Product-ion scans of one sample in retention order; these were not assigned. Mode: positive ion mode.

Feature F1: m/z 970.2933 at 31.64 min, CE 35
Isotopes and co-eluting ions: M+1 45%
m/z: 337.1005, 391.0693, 466.1887, 484.1633, 628.1420, 646.2336, 790.2857, 808.4060, 841.3316, 952.2385
rel. int.: 46.75, 12.43, 80.91, 57.52, 11.55, 34.79, 20.54, 100.00, 27.91, 26.46

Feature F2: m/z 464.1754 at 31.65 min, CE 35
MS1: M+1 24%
m/z: 177.0619, 219.0224, 258.8969, 261.0562, 279.0557, 294.9159, 312.1731, 315.0482, 332.2222, 446.3079
rel. int.: 39.45, 54.69, 76.17, 43.04, 49.39, 60.40, 59.57, 100.00, 50.24, 35.64

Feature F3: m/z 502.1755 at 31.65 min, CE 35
m/z: 179.0158, 230.9533, 248.9032, 290.9601, 303.0941, 308.1306, 389.0822, 407.0237, 424.8689, 484.3175
rel. int.: 14.11, 28.69, 26.61, 24.24, 10.92, 42.58, 31.32, 67.68, 100.00, 10.28

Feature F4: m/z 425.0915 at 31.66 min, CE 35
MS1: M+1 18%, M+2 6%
m/z: 217.0547, 248.7773, 277.1124, 378.1815, 381.1911, 388.0740, 389.3078, 406.0781, 407.0132, 407.7946
rel. int.: 17.37, 18.87, 26.25, 12.41, 11.76, 10.83, 20.10, 38.92, 100.00, 12.85

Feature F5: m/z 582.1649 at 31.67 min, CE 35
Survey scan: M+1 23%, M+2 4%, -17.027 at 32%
m/z: 189.0251, 207.0054, 231.0027, 249.0063, 335.0182, 353.0684, 389.2150, 407.0936, 419.2087, 442.1472
rel. int.: 21.84, 46.92, 48.32, 100.00, 15.80, 98.97, 40.41, 24.44, 20.36, 15.43

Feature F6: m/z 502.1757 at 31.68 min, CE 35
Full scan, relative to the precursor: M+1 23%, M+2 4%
m/z: 179.0478, 230.9713, 248.8459, 291.1201, 303.1198, 308.1218, 389.0899, 407.0734, 424.3139, 424.9413
rel. int.: 16.71, 29.00, 24.56, 17.21, 12.85, 50.73, 28.05, 69.68, 15.84, 100.00

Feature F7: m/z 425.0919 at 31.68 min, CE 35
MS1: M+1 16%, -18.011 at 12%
m/z: 230.8890, 249.0353, 261.2277, 277.9109, 320.9377, 351.2812, 379.0125, 389.1425, 406.1441, 407.0430
rel. int.: 34.08, 11.03, 15.82, 10.75, 13.81, 19.98, 15.62, 32.96, 45.02, 100.00

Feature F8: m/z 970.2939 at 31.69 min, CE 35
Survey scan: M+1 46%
m/z: 337.1810, 391.3353, 466.2735, 484.1536, 628.1035, 646.2488, 790.1104, 808.3037, 841.3841, 952.4868
rel. int.: 31.42, 15.83, 76.03, 47.71, 13.21, 31.23, 13.92, 100.00, 42.55, 20.84

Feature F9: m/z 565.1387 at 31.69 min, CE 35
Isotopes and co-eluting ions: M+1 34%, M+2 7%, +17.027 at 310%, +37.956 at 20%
m/z: 418.2312, 433.2836, 465.3811, 487.4175, 501.8408, 519.3884, 540.5652, 545.8056, 546.4598, 547.1521
rel. int.: 59.72, 36.99, 84.96, 69.82, 44.17, 74.71, 37.48, 68.51, 96.63, 100.00

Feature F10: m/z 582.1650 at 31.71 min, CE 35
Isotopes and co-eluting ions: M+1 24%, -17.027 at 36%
m/z: 188.9963, 207.1191, 231.0453, 249.1254, 335.0952, 353.1710, 389.1332, 406.2757, 407.1865, 419.1598
rel. int.: 21.57, 48.73, 38.01, 92.77, 19.10, 100.00, 38.57, 14.77, 21.74, 28.22

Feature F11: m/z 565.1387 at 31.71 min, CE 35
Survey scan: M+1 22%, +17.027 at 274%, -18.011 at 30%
m/z: 269.3134, 382.4496, 435.3607, 470.6688, 485.2830, 498.7300, 531.4720, 534.1423, 546.1382, 547.2656
rel. int.: 29.76, 32.91, 46.90, 25.93, 23.47, 24.43, 59.47, 33.50, 46.34, 100.00

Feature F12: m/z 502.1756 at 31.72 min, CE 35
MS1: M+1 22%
m/z: 179.0939, 231.0056, 291.0653, 302.9337, 308.1918, 389.0847, 407.1158, 424.4231, 425.0237, 484.3714
rel. int.: 23.69, 26.73, 16.69, 12.07, 81.40, 38.26, 72.17, 25.46, 100.00, 11.56

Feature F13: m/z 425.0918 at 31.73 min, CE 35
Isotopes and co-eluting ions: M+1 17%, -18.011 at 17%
m/z: 231.0129, 235.2061, 248.9751, 276.9839, 365.3176, 381.1786, 389.1441, 403.7737, 406.2429, 407.1451
rel. int.: 18.97, 12.35, 22.75, 13.22, 15.67, 14.44, 49.10, 14.45, 37.16, 100.00

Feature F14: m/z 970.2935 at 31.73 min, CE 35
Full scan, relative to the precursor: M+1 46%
m/z: 337.1574, 466.1379, 484.1743, 628.3439, 646.3369, 679.2617, 790.1014, 808.3209, 841.3293, 952.2874
rel. int.: 40.97, 84.81, 41.97, 13.35, 24.67, 19.13, 13.45, 100.00, 44.58, 19.23

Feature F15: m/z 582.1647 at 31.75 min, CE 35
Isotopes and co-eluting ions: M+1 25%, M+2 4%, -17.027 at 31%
m/z: 189.0281, 207.1336, 230.9492, 249.1134, 353.0519, 389.1528, 406.4866, 407.1740, 419.2583, 442.2208
rel. int.: 18.19, 49.58, 48.73, 83.25, 100.00, 39.01, 21.45, 17.44, 44.41, 17.65

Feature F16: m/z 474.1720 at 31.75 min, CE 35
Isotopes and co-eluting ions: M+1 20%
m/z: 327.2104, 345.2047, 456.2375
rel. int.: 100.00, 29.66, 21.59

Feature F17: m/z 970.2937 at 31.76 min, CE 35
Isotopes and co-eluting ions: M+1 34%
m/z: 337.1789, 466.2148, 484.1279, 628.1772, 646.2079, 679.3232, 790.4014, 808.2656, 841.3012, 952.2405
rel. int.: 19.43, 44.12, 41.48, 8.98, 25.73, 8.04, 12.81, 100.00, 33.62, 22.83

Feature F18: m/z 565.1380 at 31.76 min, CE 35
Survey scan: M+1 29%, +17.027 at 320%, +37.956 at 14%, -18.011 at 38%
m/z: 387.3666, 388.1683, 400.4633, 435.1383, 506.0450, 541.5634, 546.3741, 547.3213, 552.9496, 556.4730
rel. int.: 21.92, 21.56, 21.40, 32.32, 31.37, 24.63, 47.90, 100.00, 27.15, 35.89

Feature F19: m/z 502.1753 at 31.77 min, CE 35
m/z: 179.0451, 230.9228, 291.0344, 302.8869, 308.1647, 339.2507, 389.0405, 406.9612, 424.3437, 424.9934
rel. int.: 23.58, 19.96, 12.09, 13.57, 100.00, 9.14, 21.72, 51.46, 10.69, 58.84

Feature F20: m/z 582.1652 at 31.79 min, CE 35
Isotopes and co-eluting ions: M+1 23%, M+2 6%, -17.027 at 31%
m/z: 207.0124, 231.0746, 249.1634, 330.3124, 335.1321, 353.1448, 389.0002, 406.3422, 407.1365, 419.1944
rel. int.: 48.56, 62.30, 100.00, 25.61, 30.52, 96.39, 47.90, 26.64, 30.98, 87.99

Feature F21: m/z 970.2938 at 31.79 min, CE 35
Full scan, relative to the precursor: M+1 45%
m/z: 337.2557, 466.2435, 484.1856, 516.8634, 628.0644, 646.2646, 790.2892, 808.2371, 841.2820, 952.3345
rel. int.: 33.94, 66.65, 53.37, 6.48, 9.95, 37.30, 17.50, 100.00, 33.42, 23.34

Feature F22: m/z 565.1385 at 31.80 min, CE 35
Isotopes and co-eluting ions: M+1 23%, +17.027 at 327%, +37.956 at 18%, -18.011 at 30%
m/z: 357.0497, 388.9195, 403.3453, 467.7839, 499.4422, 506.0461, 528.9945, 542.6701, 546.3400, 547.3677
rel. int.: 34.18, 54.39, 88.72, 33.81, 45.87, 58.25, 63.38, 100.00, 92.63, 87.70

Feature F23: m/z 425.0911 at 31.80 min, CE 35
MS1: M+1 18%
m/z: 216.9712, 232.0312, 249.1759, 276.8004, 359.0180, 378.1179, 389.0808, 389.7109, 406.1461, 407.0676
rel. int.: 32.18, 18.63, 27.83, 40.33, 20.24, 22.09, 77.98, 24.67, 37.52, 100.00

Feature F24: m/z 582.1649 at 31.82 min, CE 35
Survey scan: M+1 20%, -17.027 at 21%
m/z: 189.0235, 207.1892, 231.0591, 249.2281, 330.2387, 334.9531, 353.1687, 389.1712, 407.2527, 419.2168
rel. int.: 18.99, 37.40, 41.53, 46.68, 18.15, 14.42, 100.00, 42.53, 21.55, 78.32

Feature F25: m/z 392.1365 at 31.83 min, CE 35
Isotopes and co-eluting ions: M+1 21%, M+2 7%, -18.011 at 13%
m/z: 141.0602, 149.0276, 165.9962, 184.1354, 212.0866, 230.0002, 279.0417, 347.2131, 356.3090, 374.2138
rel. int.: 5.36, 28.88, 13.94, 6.31, 100.00, 79.15, 6.44, 5.92, 6.27, 17.22

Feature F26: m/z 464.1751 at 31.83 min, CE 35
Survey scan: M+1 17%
m/z: 150.0534, 177.0284, 219.0652, 258.7992, 278.9945, 294.9178, 312.0881, 314.9004, 332.1237, 446.2558
rel. int.: 36.96, 36.40, 64.79, 76.22, 51.51, 71.44, 35.33, 100.00, 45.21, 28.71

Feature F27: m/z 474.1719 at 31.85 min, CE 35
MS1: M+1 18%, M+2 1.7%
m/z: 327.1858, 345.1755, 456.1817
rel. int.: 100.00, 27.71, 19.13

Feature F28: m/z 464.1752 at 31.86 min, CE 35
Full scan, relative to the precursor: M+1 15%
m/z: 150.0915, 176.9150, 219.1016, 258.9881, 261.0721, 279.0520, 295.1371, 312.2184, 314.9440, 332.2430
rel. int.: 26.07, 33.18, 56.88, 68.21, 34.57, 57.76, 72.02, 48.10, 100.00, 73.10

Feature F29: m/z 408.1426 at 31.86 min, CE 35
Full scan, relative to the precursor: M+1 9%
m/z: 176.1211, 234.1200, 261.0900, 262.0359, 279.0759, 390.3410
rel. int.: 4.60, 7.15, 6.00, 7.31, 100.00, 4.49

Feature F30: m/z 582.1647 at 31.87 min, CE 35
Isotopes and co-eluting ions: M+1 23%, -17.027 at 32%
m/z: 189.0816, 207.1139, 231.1675, 249.1012, 335.1076, 353.0387, 389.0758, 406.2419, 407.0274, 419.2905
rel. int.: 33.81, 53.22, 34.42, 93.36, 25.90, 100.00, 47.41, 24.55, 33.42, 42.21

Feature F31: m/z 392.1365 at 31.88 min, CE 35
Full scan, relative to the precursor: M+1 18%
m/z: 140.9888, 149.0070, 166.0507, 167.0118, 212.1013, 230.0302, 279.0073, 347.2039, 356.1266, 374.1798
rel. int.: 5.33, 33.79, 13.04, 9.37, 100.00, 79.49, 9.18, 10.46, 6.76, 17.46

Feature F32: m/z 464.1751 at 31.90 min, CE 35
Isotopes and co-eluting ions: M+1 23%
m/z: 150.0724, 177.0201, 218.9700, 258.8567, 261.0208, 278.9783, 295.0839, 312.1038, 314.7965, 332.1414
rel. int.: 24.87, 49.63, 52.44, 55.13, 23.16, 44.12, 41.41, 36.89, 100.00, 31.27

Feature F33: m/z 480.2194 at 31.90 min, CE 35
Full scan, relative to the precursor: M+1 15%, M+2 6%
m/z: 248.0692, 333.1344, 377.3560, 395.1413
rel. int.: 11.14, 4.85, 57.71, 100.00

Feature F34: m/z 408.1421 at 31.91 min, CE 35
m/z: 176.0611, 234.1302, 261.1472, 262.0958, 279.1434, 390.1734
rel. int.: 5.87, 6.58, 6.04, 7.45, 100.00, 4.70

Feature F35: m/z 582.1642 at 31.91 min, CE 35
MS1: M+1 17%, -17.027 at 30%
m/z: 188.9889, 207.1306, 231.0779, 249.0979, 353.0632, 388.9883, 405.2759, 406.9648, 419.1237, 442.1547
rel. int.: 21.29, 51.66, 54.64, 100.00, 91.80, 43.36, 30.66, 22.75, 29.39, 19.80

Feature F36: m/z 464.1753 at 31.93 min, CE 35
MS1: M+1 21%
m/z: 150.0182, 176.9950, 218.9871, 259.0478, 261.1130, 279.1557, 295.0764, 312.1919, 314.9044, 332.1950
rel. int.: 16.98, 36.60, 48.61, 46.26, 32.81, 48.58, 59.13, 34.20, 100.00, 44.80

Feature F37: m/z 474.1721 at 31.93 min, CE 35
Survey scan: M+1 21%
m/z: 327.1808, 345.1384, 429.3224, 456.2593
rel. int.: 100.00, 25.81, 3.48, 18.05

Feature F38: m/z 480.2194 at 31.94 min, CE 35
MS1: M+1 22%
m/z: 248.0918, 333.2800, 377.2728, 395.1485
rel. int.: 11.41, 5.62, 56.30, 100.00

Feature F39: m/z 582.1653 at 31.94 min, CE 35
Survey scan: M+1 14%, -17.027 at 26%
m/z: 188.9382, 207.0151, 230.9910, 249.0107, 353.1260, 388.9321, 405.3496, 407.0297, 442.2076, 563.3969
rel. int.: 22.94, 50.29, 42.16, 83.69, 100.00, 47.17, 17.64, 29.98, 14.70, 14.55

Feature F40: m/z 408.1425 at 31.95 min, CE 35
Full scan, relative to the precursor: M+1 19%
m/z: 176.0816, 234.0811, 261.1305, 262.0123, 279.1097, 390.3118
rel. int.: 5.28, 8.21, 6.74, 11.88, 100.00, 3.67

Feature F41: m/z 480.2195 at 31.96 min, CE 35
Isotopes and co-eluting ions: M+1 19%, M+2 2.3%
m/z: 248.1405, 333.1998, 377.2945, 395.1926
rel. int.: 10.81, 5.99, 53.22, 100.00

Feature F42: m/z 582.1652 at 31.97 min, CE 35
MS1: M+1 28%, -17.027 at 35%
m/z: 189.0783, 207.0498, 231.2009, 249.0826, 335.0974, 352.9810, 389.1234, 406.4044, 407.0936, 442.1382
rel. int.: 22.47, 50.39, 44.12, 95.61, 21.79, 100.00, 42.75, 26.66, 29.64, 26.20

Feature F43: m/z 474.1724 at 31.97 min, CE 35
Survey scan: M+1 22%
m/z: 327.1852, 345.1451, 429.3145, 456.2933
rel. int.: 100.00, 25.78, 7.48, 18.40

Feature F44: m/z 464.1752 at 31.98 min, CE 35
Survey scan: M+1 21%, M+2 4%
m/z: 150.0552, 177.1364, 219.0908, 258.8882, 279.1199, 295.0956, 312.1270, 314.9572, 332.3508, 335.1514
rel. int.: 28.96, 36.72, 55.03, 63.23, 46.17, 63.33, 52.34, 100.00, 36.94, 30.05

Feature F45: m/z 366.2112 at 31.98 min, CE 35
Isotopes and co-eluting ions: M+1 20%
m/z: 133.1090, 151.1006, 168.8483, 190.9986, 312.2896, 313.0768, 330.3455, 331.1945, 348.2592, 349.1782
rel. int.: 8.51, 10.25, 14.47, 4.08, 4.00, 5.31, 41.46, 6.46, 100.00, 5.86

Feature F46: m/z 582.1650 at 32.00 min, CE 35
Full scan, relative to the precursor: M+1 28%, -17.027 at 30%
m/z: 189.0951, 207.1200, 231.1178, 249.0918, 353.0956, 371.0380, 389.2043, 406.3384, 407.0562, 442.1544
rel. int.: 20.48, 32.25, 47.56, 76.37, 100.00, 14.81, 27.69, 16.67, 17.43, 12.78

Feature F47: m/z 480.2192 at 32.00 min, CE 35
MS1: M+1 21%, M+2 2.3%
m/z: 248.2766, 333.2859, 377.3845, 395.1738
rel. int.: 9.55, 4.16, 52.98, 100.00

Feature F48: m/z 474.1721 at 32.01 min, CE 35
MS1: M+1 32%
m/z: 327.2611, 345.1674, 429.3518, 456.1508
rel. int.: 100.00, 27.08, 4.61, 21.18

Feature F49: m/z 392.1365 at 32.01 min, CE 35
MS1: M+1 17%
m/z: 148.9893, 166.0578, 166.9789, 184.0218, 212.0845, 230.1201, 236.1456, 278.9224, 356.2621, 374.2508
rel. int.: 26.56, 12.37, 7.24, 7.86, 100.00, 83.45, 5.16, 7.02, 5.84, 20.51

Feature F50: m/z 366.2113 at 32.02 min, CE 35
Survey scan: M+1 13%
m/z: 133.0498, 151.1194, 162.8302, 169.0829, 191.0349, 313.1310, 330.3198, 331.1364, 348.2425, 349.1666
rel. int.: 6.61, 5.17, 7.57, 6.06, 7.65, 5.08, 32.40, 14.40, 100.00, 5.54

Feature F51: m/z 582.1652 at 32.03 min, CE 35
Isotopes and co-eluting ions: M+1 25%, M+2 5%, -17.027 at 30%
m/z: 189.0963, 207.1419, 231.0255, 249.0740, 317.0859, 335.0469, 353.1021, 388.9785, 406.8622, 442.0830
rel. int.: 16.49, 58.89, 53.37, 87.30, 11.13, 18.85, 100.00, 59.23, 46.36, 20.86

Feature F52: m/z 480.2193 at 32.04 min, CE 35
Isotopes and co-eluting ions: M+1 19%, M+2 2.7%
m/z: 248.1767, 333.2380, 377.2750, 395.1969
rel. int.: 12.84, 5.27, 53.86, 100.00

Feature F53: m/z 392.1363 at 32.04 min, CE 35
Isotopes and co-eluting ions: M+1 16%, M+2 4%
m/z: 140.9978, 149.0423, 166.0245, 167.0685, 184.0619, 212.0663, 230.0460, 236.1498, 356.2359, 374.2580
rel. int.: 6.48, 20.65, 13.45, 5.85, 7.73, 100.00, 74.02, 4.75, 7.70, 22.62

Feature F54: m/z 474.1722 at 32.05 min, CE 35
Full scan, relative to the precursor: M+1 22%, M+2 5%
m/z: 327.2049, 345.2104, 429.3058, 456.2371
rel. int.: 100.00, 28.76, 6.92, 18.21

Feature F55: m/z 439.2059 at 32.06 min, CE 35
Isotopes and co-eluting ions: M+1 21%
m/z: 249.1098, 250.1545
rel. int.: 100.00, 9.72

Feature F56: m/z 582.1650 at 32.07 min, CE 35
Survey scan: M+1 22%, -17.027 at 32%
m/z: 188.9843, 207.0707, 230.9555, 249.1635, 353.0555, 370.9308, 389.2044, 406.4282, 407.0612, 442.2716
rel. int.: 25.42, 46.07, 52.69, 70.17, 100.00, 12.44, 42.09, 10.84, 22.90, 16.02

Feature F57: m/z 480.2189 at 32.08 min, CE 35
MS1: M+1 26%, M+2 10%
m/z: 248.1157, 333.3500, 377.2752, 395.1706, 462.2520
rel. int.: 10.67, 4.28, 50.29, 100.00, 3.38

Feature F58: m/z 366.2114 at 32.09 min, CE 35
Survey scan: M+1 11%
m/z: 133.1570, 151.0470, 162.9240, 168.9784, 190.9589, 313.1025, 330.2759, 330.9122, 348.4313, 356.9966
rel. int.: 9.63, 27.76, 19.46, 26.44, 15.19, 17.10, 29.17, 100.00, 98.93, 9.86

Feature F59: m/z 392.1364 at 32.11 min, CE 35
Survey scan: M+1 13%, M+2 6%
m/z: 140.9540, 148.9642, 165.9975, 167.0441, 184.0497, 212.0596, 230.1042, 279.0512, 356.2728, 374.1897
rel. int.: 4.88, 22.02, 13.75, 7.33, 6.40, 100.00, 76.22, 5.06, 6.93, 17.41

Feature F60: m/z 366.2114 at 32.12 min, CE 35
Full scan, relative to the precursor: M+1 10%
m/z: 133.0426, 150.9901, 162.8895, 168.1801, 168.8651, 191.0427, 312.8495, 322.1730, 330.7836, 347.8701
rel. int.: 15.43, 29.88, 13.51, 10.33, 37.28, 22.14, 21.63, 7.34, 100.00, 24.43

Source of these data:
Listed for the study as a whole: Petroselinum crispum, blank sample
Acquired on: LTQ-FT (Thermo Fisher Scientific)
Sample: tissue: root; organism: Petroselinum crispum; cultivar: Paramount; treatment: cultivation shelf grown
Data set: LC-MS analysis of parsley
Accession: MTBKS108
